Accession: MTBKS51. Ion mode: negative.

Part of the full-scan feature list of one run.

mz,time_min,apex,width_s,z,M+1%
197.813,12.81,1.6e1,7,-,-
123.904,12.81,8.1e0,9,-,-
162.845,12.82,1.7e1,3,-,-
923.475,12.82,3.0e0,4,-,-
114.934,12.83,2.3e1,10,-,-
217.860,12.83,9.1e0,3,-,-
112.980,12.83,7.1e0,5,-,-
169.888,12.83,4.1e0,3,-,-
401.815,12.83,3.0e0,5,-,-
118.922,12.84,1.2e1,6,-,-
163.863,12.84,1.0e1,4,-,-
155.872,12.84,8.7e0,7,-,-
128.927,12.84,5.1e0,6,-,-
174.868,12.84,1.5e1,8,-,-
162.985,12.84,1.0e1,6,-,-
429.822,12.85,9.1e0,4,-,-
162.840,12.86,1.8e1,5,-,-
102.949,12.86,1.4e1,5,-,-
167.870,12.86,5.1e0,4,-,-
117.930,12.87,3.2e1,8,-,-
145.933,12.88,1.0e1,5,-,-
136.888,12.89,2.1e1,4,-,-
114.939,12.89,1.9e1,2,-,-
127.869,12.89,1.1e1,2,-,-
102.930,12.90,9.6e0,5,-,-
146.936,12.90,9.1e0,4,-,-
125.928,12.90,2.0e1,12,-,-
137.009,12.91,2.6e1,24,-,-
199.857,12.91,2.1e1,4,-,-
168.839,12.91,1.6e1,4,-,-
481.259,12.91,7.1e0,7,-,-
216.850,12.92,1.3e1,6,-,-
103.922,12.92,7.1e0,4,-,-
114.934,12.93,1.8e1,2,-,-
117.929,12.94,3.2e1,6,-,-
180.871,12.94,1.0e1,6,-,-
172.833,12.95,1.8e1,11,-,-
486.284,12.95,1.6e1,4,-,-
144.922,12.95,1.6e1,4,-,-
112.988,12.95,8.1e0,3,-,-
162.843,12.95,1.7e1,5,-,-
279.163,12.95,5.1e0,7,-,-
172.829,12.96,1.7e1,4,-,-
170.833,12.97,2.2e1,8,-,-
136.893,12.97,2.2e1,4,-,-
125.930,12.97,2.1e1,11,-,-
197.806,12.97,1.6e1,7,-,-
195.810,12.98,1.1e1,4,-,-
155.872,12.99,9.1e0,4,-,-
164.840,12.99,7.1e0,7,-,-
207.847,13.00,6.8e0,8,-,-
101.931,13.01,1.9e1,4,-,-
190.934,13.01,3.0e0,3,-,-
117.926,13.01,3.1e1,6,-,-
188.852,13.01,6.1e0,4,-,-
263.167,13.03,1.7e1,5,-,-
925.231,13.03,3.5e0,4,-,-
137.009,13.04,2.5e1,6,-,-
125.925,13.05,2.5e1,5,-,-
112.987,13.05,7.1e0,2,-,-
101.920,13.05,7.1e0,6,-,-
153.874,13.06,1.0e1,5,-,-
176.866,13.06,5.4e0,4,-,-
339.211,13.06,5.1e0,7,-,-
197.865,13.06,1.0e1,4,-,-
135.892,13.06,6.1e0,8,-,-
103.920,13.06,6.1e0,6,-,-
405.273,13.10,2.1e1,5,-,-
197.812,13.11,1.2e1,4,-,-
168.839,13.12,1.8e1,5,-,-
216.853,13.12,9.3e0,3,-,-
174.825,13.12,6.9e0,5,-,-
405.264,13.13,2.0e1,5,-,-
114.935,13.13,1.8e1,5,-,-
162.982,13.13,1.1e1,4,-,-
270.871,13.13,6.4e0,5,-,-
763.527,13.13,5.1e0,5,-,-
119.905,13.13,3.1e0,3,-,-
172.832,13.14,1.7e1,4,-,-
144.925,13.14,1.3e1,5,-,-
170.834,13.16,2.2e1,10,-,-
118.930,13.16,1.2e1,5,-,-
137.010,13.17,2.4e1,9,-,-
127.871,13.17,8.1e0,7,-,-
132.900,13.17,3.0e0,4,-,-
101.930,13.17,9.1e0,10,-,-
120.900,13.17,7.1e0,3,-,-
136.896,13.18,2.3e1,10,-,-
162.837,13.20,1.2e1,4,-,-
325.182,13.21,1.3e1,4,-,-
103.920,13.21,5.1e0,4,-,-
125.926,13.22,2.4e1,7,-,-
183.011,13.23,1.1e1,4,-,-
713.177,13.23,1.0e1,5,-,-
263.166,13.23,2.4e1,7,-,-
174.866,13.23,2.1e1,4,-,-
118.932,13.23,1.0e1,4,-,-
339.211,13.23,5.1e0,4,-,-
202.924,13.23,4.1e0,5,-,-
486.297,13.26,2.0e1,5,-,-
144.926,13.26,1.8e1,8,-,-
168.834,13.27,1.2e1,3,-,-
169.876,13.27,8.1e0,4,-,-
174.831,13.28,1.3e1,6,-,-
206.828,13.28,8.1e0,6,-,-
137.007,13.30,2.9e1,5,-,-
159.872,13.30,7.7e0,3,-,-
241.800,13.30,6.1e0,4,-,-
129.871,13.30,3.0e0,3,-,-
264.169,13.31,8.1e0,5,-,-
183.008,13.31,7.1e0,4,-,-
117.928,13.32,3.7e1,16,-,-
125.879,13.32,1.4e1,6,-,-
127.875,13.32,7.1e0,6,-,-
134.988,13.32,6.1e0,3,-,-
118.993,13.32,6.0e0,4,-,-
197.810,13.34,1.3e1,3,-,-
208.823,13.34,8.4e0,4,-,-
114.937,13.34,2.0e1,5,-,-
161.869,13.35,6.1e0,5,-,-
199.855,13.36,2.8e1,6,-,-
309.170,13.36,1.3e1,4,-,-
145.934,13.36,7.1e0,5,-,-
637.170,13.36,6.1e0,5,-,-
170.832,13.37,2.9e1,10,-,-
118.902,13.38,7.8e0,6,-,-
216.854,13.39,1.7e1,7,-,-
137.012,13.39,2.3e1,3,-,-
118.934,13.40,1.4e1,4,-,-
112.987,13.40,1.1e1,16,-,-
217.862,13.40,8.1e0,5,-,-
195.815,13.41,1.2e1,5,-,-
160.840,13.41,1.1e1,4,-,-
162.835,13.41,8.1e0,5,-,-
172.836,13.42,1.9e1,9,-,-
117.925,13.43,3.5e1,4,-,-
120.902,13.43,5.1e0,4,-,-
368.974,13.43,4.1e0,8,-,-
637.150,13.44,7.1e0,7,-,-
353.210,13.45,8.1e0,6,-,-
401.810,13.46,7.1e0,3,-,-
135.901,13.47,7.1e0,11,-,-
368.974,13.47,4.1e0,8,-,-
113.925,13.48,1.0e1,7,-,-
316.875,13.48,8.1e0,8,-,-
195.809,13.48,8.1e0,5,-,-
125.877,13.49,1.2e1,4,-,-
476.198,13.50,7.1e0,6,-,-
309.170,13.50,5.1e0,4,-,-
144.922,13.51,2.4e1,6,-,-
136.890,13.51,2.0e1,4,-,-
118.900,13.51,8.1e0,4,-,-
314.755,13.51,3.0e0,5,-,-
172.867,13.54,1.3e1,7,-,-
177.866,13.54,4.1e0,4,-,-
216.856,13.55,1.5e1,5,-,-
197.853,13.56,1.4e1,3,-,-
112.985,13.56,1.0e1,4,-,-
153.866,13.56,6.1e0,8,-,-
114.936,13.58,1.8e1,20,-,-
102.946,13.58,1.2e1,3,-,-
168.835,13.59,2.1e1,7,-,-
276.781,13.59,5.1e0,3,-,-
486.289,13.60,1.9e1,9,-,-
330.799,13.60,4.1e0,4,-,-
136.891,13.61,2.0e1,5,-,-
465.321,13.61,7.5e0,3,-,-
168.986,13.61,4.1e0,3,-,-
199.847,13.62,2.4e1,3,-,-
216.860,13.62,1.4e1,2,-,-
127.873,13.62,6.4e0,5,-,-
721.475,13.62,6.1e0,4,-,-
144.921,13.63,2.0e1,12,-,-
831.486,13.63,5.1e0,4,-,-
353.205,13.64,1.5e1,7,-,-
210.820,13.64,1.1e1,5,-,-
421.232,13.64,7.1e0,4,-,-
104.930,13.64,4.1e0,4,-,-
405.266,13.65,2.0e1,7,-,-
160.842,13.65,1.0e1,4,-,-
174.866,13.66,1.9e1,14,-,-
118.925,13.66,1.6e1,6,-,-
172.832,13.67,1.8e1,6,-,-
195.815,13.67,1.1e1,2,-,-
300.878,13.67,6.1e0,5,-,-
265.157,13.67,6.1e0,5,-,-
118.019,13.67,3.0e0,5,-,-
311.174,13.67,1.1e1,4,-,-
757.459,13.67,5.1e0,5,-,-
829.467,13.67,4.1e0,3,-,-
199.854,13.68,2.4e1,3,-,-
216.856,13.68,1.9e1,4,-,-
172.867,13.68,1.2e1,5,-,-
168.839,13.69,1.8e1,6,-,-
189.855,13.69,7.1e0,8,-,-
487.294,13.71,7.1e0,4,-,-
1041.316,13.71,4.1e0,5,-,-
123.909,13.72,8.1e0,8,-,-
125.931,13.72,2.5e1,8,-,-
200.857,13.72,1.9e1,5,-,-
174.827,13.72,1.3e1,5,-,-
128.932,13.72,8.6e0,8,-,-
117.930,13.73,3.4e1,6,-,-
118.935,13.73,9.8e0,6,-,-
206.974,13.74,8.1e0,3,-,-
170.838,13.75,1.9e1,7,-,-
310.743,13.76,5.1e0,4,-,-
125.878,13.77,9.1e0,4,-,-
118.905,13.78,7.1e0,5,-,-
300.879,13.78,4.1e0,3,-,-
325.181,13.79,1.9e1,5,-,-
208.832,13.82,8.1e0,3,-,-
125.926,13.83,2.7e1,7,-,-
405.264,13.83,1.7e1,4,-,-
112.986,13.83,1.5e1,23,-,-
144.920,13.84,1.7e1,8,-,-
176.854,13.84,1.1e1,7,-,-
102.942,13.85,2.2e1,3,-,-
353.200,13.85,1.7e1,3,-,-
171.897,13.85,4.1e0,4,-,-
325.189,13.87,1.9e1,4,-,-
265.165,13.88,7.1e0,3,-,-
353.209,13.89,1.8e1,5,-,-
201.852,13.89,7.1e0,4,-,-
283.789,13.89,8.1e0,4,-,-
326.192,13.89,7.1e0,5,-,-
198.868,13.89,5.1e0,3,-,-
167.873,13.89,4.7e0,4,-,-
146.934,13.90,1.0e1,4,-,-
270.861,13.90,8.1e0,4,-,-
125.931,13.91,2.9e1,8,-,-
123.902,13.91,9.1e0,10,-,-
197.860,13.91,9.1e0,8,-,-
171.867,13.91,7.0e0,5,-,-
118.995,13.92,5.1e0,3,-,-
199.856,13.93,3.5e1,7,-,-
142.946,13.94,6.1e0,5,-,-
137.009,13.95,2.2e1,13,-,-
208.828,13.95,1.5e1,4,-,-
405.268,13.97,2.4e1,11,-,-
168.828,13.97,1.0e1,5,-,-
175.870,13.99,4.1e0,4,-,-
140.877,13.99,3.0e0,2,-,-
483.742,14.00,4.1e0,5,-,-
127.869,14.01,9.8e0,6,-,-
739.511,14.01,4.1e0,6,-,-
170.829,14.02,1.6e1,3,-,-
161.878,14.02,7.1e0,3,-,-
486.297,14.03,1.4e1,4,-,-
145.928,14.03,9.1e0,6,-,-
168.834,14.04,1.7e1,3,-,-
135.892,14.04,7.1e0,7,-,-
172.866,14.05,2.0e1,6,-,-
113.928,14.06,1.5e1,2,-,-
199.851,14.07,3.6e1,6,-,-
325.182,14.08,3.4e1,9,-,-
112.988,14.08,1.8e1,5,-,-
102.930,14.08,1.6e1,6,-,-
497.716,14.08,4.1e0,3,-,-
184.863,14.09,9.4e0,8,-,-
208.828,14.09,6.1e0,6,-,-
485.285,14.10,3.3e1,9,-,-
161.856,14.10,6.1e0,5,-,-
118.921,14.11,1.1e1,4,-,-
123.904,14.14,8.1e0,5,-,-
160.843,14.15,9.1e0,5,-,-
293.180,14.16,1.8e1,3,-,-
136.895,14.16,2.8e1,11,-,-
272.792,14.16,1.3e1,4,-,-
174.833,14.17,8.8e0,4,-,-
125.928,14.18,3.5e1,19,-,-
157.927,14.18,4.1e0,5,-,-
118.929,14.20,1.4e1,4,-,-
172.828,14.21,1.6e1,7,-,-
168.840,14.21,1.6e1,8,-,-
102.947,14.21,1.5e1,5,-,-
135.899,14.21,8.1e0,5,-,-
216.855,14.21,1.8e1,10,-,-
118.902,14.23,9.3e0,4,-,-
713.446,14.23,6.1e0,5,-,-
199.854,14.24,3.5e1,10,-,-
542.731,14.24,6.1e0,4,-,-
405.270,14.25,3.2e1,7,-,-
136.891,14.25,2.3e1,6,-,-
145.927,14.25,8.9e0,4,-,-
102.956,14.25,8.1e0,3,-,-
161.861,14.25,8.1e0,6,-,-
144.920,14.27,2.1e1,7,-,-
137.007,14.27,2.0e1,16,-,-
146.928,14.28,7.8e0,5,-,-
199.850,14.29,3.6e1,8,-,-
101.932,14.29,2.2e1,3,-,-
293.180,14.29,1.4e1,7,-,-
234.816,14.29,9.8e0,6,-,-
263.166,14.30,9.1e0,5,-,-
210.830,14.30,8.1e0,3,-,-
163.864,14.30,7.9e0,7,-,-
200.858,14.31,2.6e1,12,-,-
168.835,14.32,1.5e1,7,-,-
189.856,14.32,8.1e0,6,-,-
128.932,14.32,7.1e0,5,-,-
405.262,14.32,2.7e1,4,-,-
174.865,14.32,2.3e1,9,-,-
125.930,14.32,2.1e1,5,-,-
112.985,14.32,1.6e1,6,-,-
168.841,14.33,1.3e1,5,-,-
263.166,14.33,9.1e0,5,-,-
293.184,14.34,1.7e1,4,-,-
160.848,14.35,8.1e0,4,-,-
170.836,14.36,2.0e1,8,-,-
113.926,14.36,1.6e1,5,-,-
136.893,14.38,3.2e1,15,-,-
208.833,14.38,1.2e1,5,-,-
162.842,14.38,5.1e0,4,-,-
101.934,14.38,1.5e1,9,-,-
353.206,14.38,1.3e1,12,-,-
201.867,14.38,9.1e0,3,-,-
397.217,14.39,8.1e0,4,-,-
112.989,14.41,1.8e1,4,-,-
137.010,14.41,1.7e1,4,-,-
486.271,14.41,1.3e1,3,-,-
925.212,14.41,8.1e0,4,-,-
485.284,14.42,2.7e1,9,-,-
274.784,14.43,1.1e1,3,-,-
118.931,14.44,1.2e1,10,-,-
867.506,14.44,4.4e0,4,-,-
102.949,14.45,8.6e0,5,-,-
102.932,14.46,1.5e1,8,-,-
216.853,14.47,1.6e1,3,-,-
191.851,14.47,5.9e0,3,-,-
310.759,14.48,8.1e0,5,-,-
263.160,14.48,5.1e0,4,-,-
172.865,14.49,1.3e1,6,-,-
170.832,14.49,1.1e1,3,-,-
325.180,14.49,3.7e1,3,-,-
274.779,14.49,1.3e1,4,-,-
162.845,14.49,6.3e0,3,-,-
113.924,14.50,1.5e1,4,-,-
137.010,14.51,1.8e1,10,-,-
114.939,14.52,2.1e1,9,-,-
485.285,14.53,3.0e1,5,-,-
293.178,14.53,1.9e1,11,-,-
112.987,14.54,1.6e1,5,-,-
104.931,14.54,5.1e0,4,-,-
325.184,14.54,3.5e1,10,-,-
270.870,14.55,1.3e1,4,-,-
123.904,14.56,1.1e1,5,-,-
161.864,14.56,9.1e0,4,-,-
118.904,14.57,1.3e1,8,-,-
155.866,14.58,5.1e0,3,-,-
102.938,14.59,2.0e1,6,-,-
114.933,14.59,1.3e1,5,-,-
197.858,14.59,9.7e0,5,-,-
125.928,14.60,3.2e1,29,-,-
208.826,14.60,1.4e1,10,-,-
699.474,14.60,1.0e1,3,-,-
172.828,14.62,1.5e1,4,-,-
128.931,14.62,8.1e0,12,-,-
176.856,14.63,1.6e1,5,-,-
120.898,14.64,7.1e0,3,-,-
197.811,14.64,6.3e0,7,-,-
185.863,14.64,5.1e0,3,-,-
102.935,14.65,1.9e1,5,-,-
123.902,14.65,1.0e1,3,-,-
485.276,14.65,2.8e1,8,-,-
216.855,14.65,2.1e1,7,-,-
113.927,14.66,1.9e1,6,-,-
409.241,14.67,2.0e1,4,-,-
421.231,14.67,1.8e1,4,-,-
136.894,14.69,3.4e1,4,-,-
172.868,14.69,1.4e1,3,-,-
655.430,14.69,1.1e1,5,-,-
339.205,14.69,1.1e1,6,-,-
145.931,14.69,7.1e0,6,-,-
112.984,14.70,1.4e1,9,-,-
168.840,14.70,1.3e1,3,-,-
681.297,14.71,3.1e1,7,-,-
119.922,14.71,5.1e0,5,-,-
290.795,14.72,8.1e0,4,-,-
101.931,14.73,2.5e1,9,-,-
137.006,14.74,1.2e1,7,-,-
316.772,14.74,4.1e0,5,-,-
128.929,14.75,1.1e1,3,-,-
170.830,14.76,1.0e1,6,-,-
126.934,14.76,7.1e0,3,-,-
406.276,14.76,1.6e1,9,-,-
113.925,14.76,1.6e1,7,-,-
184.868,14.76,1.3e1,10,-,-
200.860,14.78,3.5e1,11,-,-
205.848,14.79,7.1e0,3,-,-
169.877,14.80,1.3e1,4,-,-
174.868,14.82,2.8e1,11,-,-
135.892,14.82,9.1e0,3,-,-
168.832,14.82,7.1e0,5,-,-
308.745,14.83,1.5e1,4,-,-
189.857,14.83,1.0e1,3,-,-
270.864,14.83,8.1e0,7,-,-
272.791,14.84,1.2e1,3,-,-
485.278,14.85,2.6e1,6,-,-
174.864,14.87,2.9e1,6,-,-
